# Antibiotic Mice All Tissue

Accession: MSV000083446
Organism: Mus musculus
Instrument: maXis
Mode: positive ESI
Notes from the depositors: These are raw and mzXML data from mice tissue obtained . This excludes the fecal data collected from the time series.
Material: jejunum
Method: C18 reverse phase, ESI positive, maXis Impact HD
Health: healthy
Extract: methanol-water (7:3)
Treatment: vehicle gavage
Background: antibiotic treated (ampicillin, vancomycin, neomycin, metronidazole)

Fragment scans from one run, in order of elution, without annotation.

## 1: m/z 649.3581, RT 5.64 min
647.351/8  567.314/7  475.332/8  474.324/17  473.322/100  389.190/7  301.221/8  204.179/8  203.176/7  189.161/13  184.153/6  179.064/6  173.086/7  151.067/6  141.026/6  120.081/11  110.106/7  86.100/7

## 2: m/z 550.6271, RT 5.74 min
550.625/100  357.243/7  256.167/6  247.098/16  244.144/6  235.102/7  218.094/6  217.126/6  217.077/7  216.099/6  215.071/6  205.120/5  175.073/13  157.102/7  151.077/54  151.052/5  129.102/6  120.079/7

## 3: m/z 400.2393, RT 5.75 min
398.249/11  397.253/14  299.139/14  272.167/25  255.144/38  245.129/17  243.148/10  219.143/11  201.122/17  185.089/20  181.131/11  175.120/16  171.112/16  167.082/21  157.099/19  143.116/80  121.085/14  120.082/100

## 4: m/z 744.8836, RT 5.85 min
564.324/6  489.252/20  488.256/61  461.187/9  399.203/8  391.213/6  342.186/11  260.162/28  245.138/6  229.112/7  213.163/11  201.106/9  187.142/7  185.164/16  148.081/7  147.076/100  147.043/7  120.062/6

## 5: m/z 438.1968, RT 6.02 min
438.193/100  395.264/15  292.221/14  279.162/21  269.068/16  231.095/16  227.055/15  221.107/15  213.127/17  197.127/17  184.076/18  177.103/28  159.085/23  149.132/16  113.091/17  109.100/18  101.054/14  93.074/35

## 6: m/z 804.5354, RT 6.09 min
492.304/3  491.293/28  490.290/100  490.166/3  473.335/3  468.298/4  439.186/4  432.222/9  431.221/46  431.152/3  337.273/9  263.138/3  197.125/3  184.072/6  166.087/3  120.086/3  105.110/4  104.107/42

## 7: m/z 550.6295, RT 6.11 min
550.627/100  548.266/5  516.322/3  298.346/4  269.104/4  267.135/4  259.091/4  234.116/3  224.120/4  198.088/4  184.069/5  170.118/5  165.101/4  159.089/5  143.109/3  136.076/5  110.070/9  109.100/4

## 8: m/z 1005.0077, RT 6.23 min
800.384/8  710.366/6  677.372/5  676.356/17  540.312/6  519.330/9  518.314/14  517.302/18  516.302/68  495.312/19  494.320/100  446.171/8  400.284/6  362.193/7  317.190/5  308.226/6

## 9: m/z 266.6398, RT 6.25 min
240.100/10  228.978/29  216.980/42  198.968/37  192.959/14  190.963/21  185.079/14  184.073/100  172.957/11  162.949/17  154.945/14  149.013/11  136.931/14  131.001/18  125.001/24  112.993/26  104.107/65  86.100/15

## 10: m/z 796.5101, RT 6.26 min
518.321/5  517.308/33  516.305/100  494.323/6  459.237/2  458.238/15  458.192/3  457.229/44  311.254/5  244.170/2  229.152/2  184.072/2  105.113/5  104.108/38

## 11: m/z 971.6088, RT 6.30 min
772.449/2  703.354/3  502.291/3  496.343/3  495.332/23  494.326/100  494.247/6  492.288/3  483.345/5  476.298/4  440.280/3  337.274/5  263.225/2  217.108/3  184.071/13  165.063/2  104.086/2  84.086/3

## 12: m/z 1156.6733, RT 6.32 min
1130.532/5  703.386/5  516.306/17  503.295/5  494.317/5  481.281/5  479.292/22  478.292/80  478.237/5  476.270/5  361.268/10  339.281/8  338.271/30  337.271/100  337.183/5  314.270/6  313.280/6  263.234/7

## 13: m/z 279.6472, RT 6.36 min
240.096/36  228.979/19  218.975/10  198.963/9  190.960/22  185.078/13  184.072/100  181.027/33  172.946/17  166.063/18  162.943/11  149.010/10  136.933/17  126.006/10  125.000/34  118.922/7  110.978/10  98.986/11

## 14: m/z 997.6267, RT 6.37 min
522.346/5  521.342/28  520.339/100  482.324/8  185.077/3  184.073/49

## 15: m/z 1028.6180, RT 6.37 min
1026.658/4  1025.656/5  545.340/5  544.334/14  543.329/3  542.317/5  522.346/6  521.341/21  520.337/92  502.327/2  483.339/3  482.323/16  478.297/4  337.272/3  185.075/10  184.072/100  104.107/4

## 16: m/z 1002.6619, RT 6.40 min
527.291/24  526.291/95  522.340/13  521.341/53  520.341/71  508.279/10  502.288/17  500.270/10  483.322/17  482.323/44  479.298/9  478.291/49  460.278/10  385.274/24  337.272/19  185.076/11  184.073/100  104.108/6

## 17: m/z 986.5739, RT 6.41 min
483.331/5  482.326/18  480.355/2  480.307/4  479.294/25  478.294/100  461.285/6  460.281/18  417.237/2  338.276/11  337.274/49  306.272/3  263.240/4  216.064/4  184.074/3

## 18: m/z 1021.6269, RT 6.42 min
568.330/3  545.348/6  544.341/14  521.339/3  520.342/10  516.304/5  502.293/4  494.324/4  491.274/4  482.328/3  473.262/9  339.278/6  338.278/42  337.272/100  245.228/3  229.046/5  184.074/18  155.010/3

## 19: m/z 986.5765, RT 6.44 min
543.303/10  542.318/32  542.281/10  521.343/19  520.342/100  520.253/12  482.319/11  480.320/12  479.310/13  478.290/95  460.285/13  460.259/14  338.279/17  337.273/70  308.303/14  263.241/13  215.140/10  184.079/20

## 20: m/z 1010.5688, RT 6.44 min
528.308/7  521.344/33  520.339/100  502.284/11  500.287/7  498.289/14  495.333/15  494.323/48  361.186/7  356.199/10  332.187/15  314.287/12  313.275/13  243.135/11  201.089/9  184.072/22  136.077/12  104.108/25

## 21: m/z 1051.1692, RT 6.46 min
1041.675/4  1040.682/15  1040.585/2  1039.678/27  623.441/5  590.316/2  568.341/2  545.343/5  544.343/31  543.327/19  542.323/39  522.349/9  521.343/26  520.342/100  104.108/8

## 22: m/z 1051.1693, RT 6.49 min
1040.708/10  570.322/8  569.346/8  568.348/7  567.334/6  545.343/23  544.340/100  543.322/37  542.324/79  542.279/12  521.337/37  520.341/63  478.318/6  454.292/19  454.248/6  437.293/7  313.278/23  104.106/11

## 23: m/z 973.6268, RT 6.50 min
522.350/5  521.346/29  520.343/100  502.332/3  313.277/2  184.074/10  104.109/5

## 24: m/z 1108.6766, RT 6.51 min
544.340/2  542.318/3  521.340/7  520.340/16  455.298/17  454.293/54  436.275/3  314.279/25  313.274/100  313.225/4  282.279/2  198.051/2

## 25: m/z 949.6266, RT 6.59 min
498.347/4  497.344/25  496.341/100  478.331/3  185.076/3  184.074/58

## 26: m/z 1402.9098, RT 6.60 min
991.690/3  951.638/3  950.643/10  949.637/20  498.356/4  497.349/24  496.346/100  184.073/3

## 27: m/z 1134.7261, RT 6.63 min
908.575/7  907.584/13  496.336/7  456.305/4  455.298/23  454.292/100  436.285/5  313.273/3

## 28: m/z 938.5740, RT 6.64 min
476.279/2  456.299/5  455.296/25  454.293/100  437.283/7  436.284/29  393.242/8  340.293/4  339.291/4  315.279/3  314.276/17  313.273/78  282.279/6  216.061/5

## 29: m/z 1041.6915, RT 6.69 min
1041.692/34  599.447/3  548.362/5  547.360/26  546.356/84  528.345/4  498.340/5  497.344/27  496.341/100  478.328/3  184.071/9  104.108/17

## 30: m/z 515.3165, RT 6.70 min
478.341/3  478.264/2  460.245/5  459.248/100  459.166/3  415.219/3  313.278/11  146.982/8  104.108/52  86.097/2
